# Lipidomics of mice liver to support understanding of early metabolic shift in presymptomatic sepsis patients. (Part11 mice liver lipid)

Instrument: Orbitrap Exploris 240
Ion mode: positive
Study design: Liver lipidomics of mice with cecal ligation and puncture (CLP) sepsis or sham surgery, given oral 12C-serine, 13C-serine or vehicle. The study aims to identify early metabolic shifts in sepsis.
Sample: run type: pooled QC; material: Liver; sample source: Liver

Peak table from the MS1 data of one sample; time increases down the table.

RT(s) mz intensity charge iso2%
176 642.210 1.4e6 - -
176 227.452 4.9e5 - -
176 672.206 4.6e5 - -
179 222.112 2.3e5 - -
179 703.508 1.8e5 - -
180 312.362 6.5e5 - -
180 443.268 5.0e5 1 -
180 681.495 2.7e5 2 -
180 511.255 1.9e5 - -
180 232.928 1.7e5 - -
181 747.592 6.6e5 1 -
181 770.668 2.3e5 1 -
181 763.567 1.9e5 - -
182 371.240 3.5e5 1 -
182 588.418 2.2e5 1 -
182 515.329 2.1e5 1 -
182 659.482 3.3e5 2 -
185 637.468 3.0e5 2 -
186 319.263 5.2e5 1 -
188 836.544 3.6e5 1 -
188 615.455 3.3e5 2 -
188 579.245 2.3e5 1 -
188 595.208 2.2e5 - -
188 370.368 2.0e5 - -
188 401.342 1.8e5 - -
188 511.257 1.2e6 1 -
188 527.220 3.5e5 1 -
188 475.342 3.0e5 1 -
188 847.516 2.4e5 - -
188 869.563 2.3e5 1 -
188 848.517 2.3e5 1 24
188 203.086 2.2e5 - -
188 304.300 2.0e5 - -
189 763.565 2.0e6 1 19
189 739.606 1.8e6 1 -
189 746.595 1.5e6 - -
189 769.574 1.5e6 1 12
189 359.316 1.4e6 1 -
189 741.582 1.2e6 1 -
189 341.305 1.1e6 1 -
